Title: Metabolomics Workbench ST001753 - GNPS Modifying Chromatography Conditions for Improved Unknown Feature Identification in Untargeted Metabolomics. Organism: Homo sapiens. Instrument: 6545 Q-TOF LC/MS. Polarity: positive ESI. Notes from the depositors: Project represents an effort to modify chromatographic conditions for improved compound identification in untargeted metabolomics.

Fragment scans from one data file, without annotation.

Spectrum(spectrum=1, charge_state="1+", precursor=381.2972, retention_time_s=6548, peaks=[
    (381.3007,100),
    (349.1940,13),
    (332.0689,5),
    (325.2169,8),
    (278.2103,7),
    (261.1057,6),
    (227.1436,8),
    (95.0874,8),
    (90.9767,13),
    (57.0340,9)
])

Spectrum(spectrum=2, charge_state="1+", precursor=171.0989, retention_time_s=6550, peaks=[
    (139.0703,29),
    (111.0698,9),
    (97.9395,55),
    (96.9338,64),
    (94.9737,100),
    (93.9737,61),
    (93.9632,52),
    (69.9504,26),
    (57.0707,20),
    (52.9473,78)
])

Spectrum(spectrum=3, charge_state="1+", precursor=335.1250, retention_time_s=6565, peaks=[
    (335.1230,100),
    (333.1494,9),
    (289.1216,4),
    (261.1044,11),
    (244.9150,5),
    (228.9780,6),
    (226.8939,19),
    (199.0458,7),
    (160.9702,3),
    (107.0842,13)
])

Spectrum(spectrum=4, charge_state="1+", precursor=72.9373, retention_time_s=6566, peaks=[
    (72.9373,74),
    (57.0579,29),
    (55.9346,100),
    (45.2299,4),
    (45.0344,57),
    (44.0493,5),
    (44.0132,12),
    (43.1335,22),
    (41.0370,5)
])

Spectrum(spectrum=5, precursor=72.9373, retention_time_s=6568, peaks=[
    (72.9363,100),
    (64.0971,2),
    (57.9249,2),
    (55.9345,46),
    (45.2552,4),
    (45.0527,16),
    (45.0325,13),
    (44.0491,13),
    (43.0004,7),
    (41.0384,21)
])

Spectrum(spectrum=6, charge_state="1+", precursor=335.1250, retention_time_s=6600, peaks=[
    (335.1281,100),
    (303.2328,6),
    (289.1397,10),
    (279.7205,3),
    (257.1843,8),
    (201.9008,11),
    (109.1477,1),
    (109.1019,29),
    (64.9757,11)
])

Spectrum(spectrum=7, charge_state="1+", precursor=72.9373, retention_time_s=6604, peaks=[
    (72.9374,80),
    (56.0492,18),
    (55.9348,41),
    (45.0341,69),
    (44.9984,16),
    (44.0505,100),
    (43.0539,7),
    (42.0340,19)
])

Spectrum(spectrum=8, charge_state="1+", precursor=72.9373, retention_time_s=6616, peaks=[
    (72.9367,100),
    (58.0657,4),
    (57.0567,17),
    (55.9342,69),
    (45.0344,32),
    (44.0492,60),
    (44.0126,21),
    (43.0175,18),
    (41.3768,3),
    (41.0384,10)
])

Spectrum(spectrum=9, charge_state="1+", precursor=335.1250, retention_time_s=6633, peaks=[
    (335.1234,100),
    (279.0652,11),
    (261.8860,8),
    (258.9931,9),
    (256.8557,10),
    (229.9039,9),
    (196.8801,10),
    (154.9070,7),
    (109.1001,20),
    (46.0650,16)
])

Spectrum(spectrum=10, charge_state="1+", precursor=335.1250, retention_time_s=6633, peaks=[
    (335.1217,100),
    (306.3652,5),
    (291.1722,13),
    (289.1811,7),
    (219.0182,8),
    (149.1292,5),
    (149.0228,6),
    (98.9785,28),
    (57.0690,32),
    (46.0640,5)
])

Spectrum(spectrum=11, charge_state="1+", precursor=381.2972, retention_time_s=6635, peaks=[
    (381.2975,100),
    (361.1644,25),
    (289.2051,25),
    (246.7969,11),
    (188.9054,16),
    (163.1502,12),
    (147.9093,12),
    (127.1462,14),
    (97.0964,11),
    (64.9766,26)
])

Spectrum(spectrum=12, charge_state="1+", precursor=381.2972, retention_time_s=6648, peaks=[
    (381.2956,100),
    (274.8218,6),
    (125.0947,10),
    (123.0750,12),
    (111.0426,14),
    (101.0572,10),
    (90.9750,16),
    (83.0836,17),
    (61.0394,11),
    (46.0676,17)
])

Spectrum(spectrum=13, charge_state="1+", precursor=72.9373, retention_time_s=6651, peaks=[
    (72.9366,50),
    (55.9341,27),
    (45.0338,100),
    (44.9958,9),
    (44.9797,7),
    (44.0496,15),
    (42.0336,16),
    (41.0382,27)
])

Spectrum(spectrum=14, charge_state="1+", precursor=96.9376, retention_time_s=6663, peaks=[
    (67.0556,36),
    (64.9790,37),
    (55.9447,100),
    (54.9371,12),
    (43.0513,4),
    (43.0288,64)
])

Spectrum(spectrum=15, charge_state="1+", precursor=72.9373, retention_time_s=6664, peaks=[
    (72.9372,100),
    (55.9344,59),
    (54.9473,5),
    (53.0379,6),
    (45.0536,19),
    (45.0341,69),
    (44.0503,37)
])

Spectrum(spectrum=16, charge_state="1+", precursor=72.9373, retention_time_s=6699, peaks=[
    (72.9367,100),
    (57.0582,17),
    (55.9349,44),
    (45.0318,6),
    (44.7494,7),
    (44.0502,94),
    (43.0182,56),
    (41.0391,30)
])

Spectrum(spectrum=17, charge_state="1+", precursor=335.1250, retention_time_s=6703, peaks=[
    (335.1245,100),
    (277.1383,8),
    (256.8598,17),
    (228.9079,7),
    (226.9053,18),
    (207.1018,6),
    (198.8125,23),
    (144.9932,27),
    (87.0454,9),
    (64.9798,10)
])

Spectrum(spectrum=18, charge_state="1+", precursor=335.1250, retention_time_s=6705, peaks=[
    (335.1232,100),
    (305.1241,5),
    (258.9950,4),
    (254.7823,3),
    (243.2524,3),
    (205.1073,15),
    (90.9766,29),
    (89.0881,1),
    (89.0587,16),
    (55.9319,7)
])

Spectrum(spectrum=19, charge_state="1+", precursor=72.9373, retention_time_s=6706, peaks=[
    (72.9369,100),
    (58.0636,10),
    (55.9346,19),
    (55.0534,10),
    (45.0339,56),
    (44.0496,93),
    (42.9989,6),
    (42.0352,17),
    (41.0383,17),
    (41.0140,10)
])

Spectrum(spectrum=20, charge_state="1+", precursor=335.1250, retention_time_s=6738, peaks=[
    (335.1279,100),
    (260.8422,9),
    (240.8719,1),
    (217.9474,16),
    (91.0545,19)
])

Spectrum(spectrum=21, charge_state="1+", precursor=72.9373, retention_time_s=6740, peaks=[
    (72.9359,56),
    (57.0593,14),
    (55.9344,53),
    (55.0531,5),
    (45.0336,65),
    (44.0499,100),
    (44.0126,7),
    (43.0177,17),
    (42.0347,20),
    (41.0385,10)
])

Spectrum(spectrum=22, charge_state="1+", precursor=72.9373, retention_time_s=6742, peaks=[
    (72.9369,100),
    (57.0335,9),
    (56.0506,19),
    (55.9347,82),
    (45.0528,55),
    (45.0344,71),
    (44.2112,6),
    (44.0501,59),
    (43.0185,73),
    (42.0341,49)
])

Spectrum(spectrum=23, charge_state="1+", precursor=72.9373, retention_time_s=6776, peaks=[
    (72.9362,82),
    (70.0661,15),
    (57.0579,11),
    (55.9344,100),
    (45.0329,84),
    (44.9974,35),
    (44.0491,9),
    (43.0174,9),
    (42.0340,76),
    (41.0379,17)
])

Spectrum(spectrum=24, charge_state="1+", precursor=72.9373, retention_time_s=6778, peaks=[
    (72.9374,57),
    (56.0483,15),
    (55.9346,49),
    (45.0343,26),
    (44.0497,100),
    (42.0345,15),
    (41.0387,20)
])

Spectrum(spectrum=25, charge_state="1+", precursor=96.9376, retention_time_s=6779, peaks=[
    (56.2211,8),
    (55.9463,57),
    (43.0786,4),
    (43.0540,100),
    (43.0177,16)
])

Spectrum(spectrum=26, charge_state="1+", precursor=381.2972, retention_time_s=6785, peaks=[
    (381.2944,100),
    (349.2733,9),
    (313.1880,26),
    (309.0272,14),
    (288.7798,19),
    (283.1928,10),
    (159.1137,11),
    (147.9099,12),
    (83.0846,15),
    (57.0683,24)
])

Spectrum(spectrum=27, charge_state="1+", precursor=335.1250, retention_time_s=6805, peaks=[
    (335.1262,100),
    (303.2330,13),
    (287.0261,14),
    (260.8455,10),
    (219.1698,19),
    (91.0505,8),
    (90.9761,17),
    (70.0633,22),
    (57.0688,15),
    (46.0663,10)
])

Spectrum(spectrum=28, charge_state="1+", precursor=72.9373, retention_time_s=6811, peaks=[
    (72.9375,100),
    (57.7299,10),
    (55.9345,64),
    (46.0649,10),
    (45.0341,43),
    (44.0500,86),
    (44.0130,13),
    (42.0334,25)
])

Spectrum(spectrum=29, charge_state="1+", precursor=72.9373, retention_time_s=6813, peaks=[
    (72.9370,44),
    (55.9350,12),
    (45.0532,4),
    (45.0342,18),
    (44.0500,100),
    (43.0174,19),
    (43.0009,8),
    (42.0336,9),
    (41.0391,23)
])

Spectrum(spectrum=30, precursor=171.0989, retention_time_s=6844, peaks=[
    (144.0768,25),
    (123.9838,37),
    (110.0244,19),
    (98.9615,41),
    (98.9355,15),
    (97.9373,100),
    (93.9734,72),
    (92.9661,44),
    (86.9719,48),
    (43.0173,36)
])

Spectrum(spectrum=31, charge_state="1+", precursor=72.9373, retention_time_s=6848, peaks=[
    (72.9370,100),
    (70.0643,7),
    (55.9349,95),
    (45.4337,6),
    (45.0333,29),
    (44.0495,39),
    (44.0129,35),
    (43.0184,25),
    (42.0337,34),
    (41.0390,47)
])

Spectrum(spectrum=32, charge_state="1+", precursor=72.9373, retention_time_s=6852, peaks=[
    (72.9370,50),
    (58.0602,8),
    (55.9348,100),
    (45.0527,4),
    (45.0329,18),
    (45.0163,24),
    (44.0497,18),
    (44.0132,12),
    (43.0002,16),
    (41.3183,5)
])

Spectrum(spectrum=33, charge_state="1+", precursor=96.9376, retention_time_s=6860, peaks=[
    (82.0617,54),
    (79.9205,27),
    (70.0888,6),
    (70.0639,69),
    (68.9824,100),
    (55.9442,30),
    (45.0338,52)
])

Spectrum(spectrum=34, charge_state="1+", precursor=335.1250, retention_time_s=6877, peaks=[
    (335.1210,100),
    (305.0360,16),
    (289.9001,18),
    (258.9896,12),
    (133.0845,34),
    (114.0672,39),
    (100.1112,15),
    (90.9754,13),
    (64.9780,11),
    (46.0660,59)
])

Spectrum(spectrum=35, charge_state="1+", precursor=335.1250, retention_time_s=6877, peaks=[
    (335.1233,100),
    (303.2291,7),
    (274.8402,7),
    (258.9951,22),
    (219.8857,4),
    (213.0793,7),
    (210.1380,6),
    (89.0601,13),
    (64.9774,15),
    (54.0314,13)
])

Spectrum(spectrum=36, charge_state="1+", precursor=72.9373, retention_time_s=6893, peaks=[
    (72.9373,100),
    (58.0605,6),
    (58.0420,4),
    (57.0323,5),
    (55.9345,55),
    (45.0528,10),
    (45.0341,64),
    (43.0183,29),
    (41.0389,22)
])

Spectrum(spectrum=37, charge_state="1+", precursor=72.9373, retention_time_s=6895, peaks=[
    (72.9373,93),
    (58.0652,5),
    (56.0740,6),
    (55.9346,51),
    (45.9199,4),
    (45.0339,100),
    (44.0501,39),
    (43.0403,13),
    (43.0174,10),
    (41.0384,11)
])

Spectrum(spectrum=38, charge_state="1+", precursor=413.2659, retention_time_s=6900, peaks=[
    (413.2693,100),
    (339.8433,13),
    (339.8070,14),
    (301.1368,69),
    (277.8106,23),
    (262.8260,21),
    (207.8748,22),
    (189.0136,27),
    (171.0025,19),
    (69.0344,14)
])

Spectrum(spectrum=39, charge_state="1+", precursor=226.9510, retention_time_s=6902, peaks=[
    (167.0164,11),
    (152.9042,9),
    (151.8617,6),
    (137.0103,8),
    (121.0991,11),
    (90.9769,100),
    (69.0698,5),
    (57.0689,4)
])

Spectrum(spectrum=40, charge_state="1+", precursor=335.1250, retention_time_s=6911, peaks=[
    (335.1248,100),
    (269.9893,17),
    (265.1084,11),
    (263.1707,13),
    (258.9904,17),
    (234.1165,12),
    (201.0968,14),
    (95.1192,1),
    (95.0818,37),
    (91.0557,9)
])

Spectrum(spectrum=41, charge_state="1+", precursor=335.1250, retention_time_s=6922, peaks=[
    (335.1240,100),
    (307.1206,10),
    (259.9984,5),
    (241.0476,12),
    (179.1086,10),
    (137.0977,58),
    (101.1141,14),
    (90.9767,10),
    (69.0705,22),
    (64.9754,7)
])

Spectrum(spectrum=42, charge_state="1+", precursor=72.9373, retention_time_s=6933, peaks=[
    (72.9369,100),
    (55.9346,58),
    (46.0641,7),
    (45.0540,8),
    (45.0341,49),
    (44.0128,11),
    (43.0175,9),
    (43.0013,9),
    (42.0342,13),
    (41.0384,19)
])

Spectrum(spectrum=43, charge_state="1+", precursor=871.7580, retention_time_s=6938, peaks=[
    (871.7541,100),
    (854.7313,58),
    (598.4882,86),
    (597.4854,41),
    (576.4998,46),
    (574.4880,91),
    (573.4807,33),
    (243.2100,30),
    (161.1290,22),
    (46.0662,20)
])

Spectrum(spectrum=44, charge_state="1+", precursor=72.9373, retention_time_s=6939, peaks=[
    (72.9372,100),
    (56.0487,14),
    (55.9346,31),
    (45.0335,42),
    (44.0498,47),
    (43.0173,14),
    (42.2312,4)
])

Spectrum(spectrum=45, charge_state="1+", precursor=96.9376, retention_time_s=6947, peaks=[
    (82.0672,9),
    (82.0416,100),
    (65.0392,55)
])

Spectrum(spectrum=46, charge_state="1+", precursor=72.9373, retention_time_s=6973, peaks=[
    (72.9363,82),
    (58.0236,11),
    (57.0586,17),
    (55.9349,50),
    (45.0586,3),
    (45.0340,100),
    (44.0497,9),
    (43.0175,23),
    (42.0094,20)
])

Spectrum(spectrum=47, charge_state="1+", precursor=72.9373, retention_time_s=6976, peaks=[
    (72.9372,100),
    (55.9351,69),
    (45.0338,38),
    (44.0133,10),
    (43.0529,4),
    (43.0176,10),
    (42.0346,21),
    (41.0386,15)
])

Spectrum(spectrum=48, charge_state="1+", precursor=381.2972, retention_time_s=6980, peaks=[
    (381.2969,100),
    (363.2143,22),
    (363.1199,8),
    (361.0026,15),
    (349.2658,20),
    (265.1515,30),
    (255.9009,14),
    (223.9179,18),
    (146.9107,21),
    (73.0375,20)
])

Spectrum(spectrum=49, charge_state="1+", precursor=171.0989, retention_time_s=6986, peaks=[
    (139.0738,82),
    (131.0830,29),
    (131.0322,27),
    (111.0543,49),
    (97.9358,37),
    (96.9380,100),
    (94.9731,55),
    (53.9479,26),
    (50.9526,25),
    (46.0663,44)
])

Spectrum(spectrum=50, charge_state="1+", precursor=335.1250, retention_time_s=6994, peaks=[
    (335.1262,100),
    (303.0636,6),
    (268.1067,3),
    (268.0619,32),
    (261.0095,21),
    (250.0786,22),
    (201.1109,28),
    (127.8442,2),
    (91.0553,3),
    (43.0541,46)
])

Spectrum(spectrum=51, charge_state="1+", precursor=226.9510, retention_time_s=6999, peaks=[
    (212.0598,12),
    (167.0183,11),
    (109.9600,4),
    (98.9708,8),
    (90.9770,100),
    (73.0381,18),
    (57.0322,9)
])

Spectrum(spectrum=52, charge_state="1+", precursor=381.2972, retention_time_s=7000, peaks=[
    (381.2972,100),
    (321.1251,23),
    (303.9662,21),
    (244.9982,20),
    (109.0965,21),
    (107.0843,22),
    (106.0336,29),
    (97.0999,32),
    (85.1002,28),
    (64.9762,28)
])

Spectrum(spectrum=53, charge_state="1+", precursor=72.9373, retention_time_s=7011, peaks=[
    (72.9372,86),
    (56.0481,8),
    (55.9343,100),
    (45.0337,25),
    (44.0507,6),
    (43.0175,41),
    (41.0381,48)
])

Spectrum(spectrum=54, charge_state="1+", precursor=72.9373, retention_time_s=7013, peaks=[
    (72.9369,100),
    (57.0317,9),
    (56.9652,14),
    (55.9346,60),
    (45.0330,15),
    (45.0143,8),
    (44.0499,8),
    (43.0169,3),
    (41.1782,4),
    (41.0380,7)
])

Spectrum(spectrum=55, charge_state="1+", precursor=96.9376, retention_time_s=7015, peaks=[
    (82.0538,16),
    (68.9843,4),
    (68.9600,39),
    (56.0590,11),
    (56.0484,13),
    (55.9451,8),
    (55.0544,100),
    (54.9346,25),
    (41.0393,48)
])

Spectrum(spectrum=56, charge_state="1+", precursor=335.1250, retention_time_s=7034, peaks=[
    (335.1243,100),
    (277.1735,10),
    (275.1176,13),
    (210.0437,14),
    (197.1266,13),
    (170.9966,10),
    (152.8706,24),
    (151.1451,17),
    (134.0068,8),
    (68.9948,24)
])

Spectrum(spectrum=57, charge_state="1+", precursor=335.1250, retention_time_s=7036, peaks=[
    (335.1233,100),
    (317.1657,11),
    (258.9845,8),
    (227.8951,9),
    (144.9933,15),
    (127.1462,5),
    (90.9736,9),
    (88.9775,27),
    (46.0647,16),
    (43.0169,4)
])

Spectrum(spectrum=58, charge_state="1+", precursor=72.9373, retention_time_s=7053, peaks=[
    (72.9370,93),
    (58.0607,20),
    (55.9344,100),
    (45.0531,9),
    (45.0347,63),
    (44.0501,28),
    (41.0390,66)
])

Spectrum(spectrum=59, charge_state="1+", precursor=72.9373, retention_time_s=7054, peaks=[
    (72.9369,100),
    (70.0632,16),
    (55.9344,59),
    (45.3534,5),
    (45.3232,7),
    (45.1361,5),
    (45.0337,39),
    (44.0474,22),
    (43.0189,7),
    (41.0388,63)
])

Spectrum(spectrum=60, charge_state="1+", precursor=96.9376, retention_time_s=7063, peaks=[
    (68.9814,24),
    (55.9447,27),
    (55.0192,100)
])
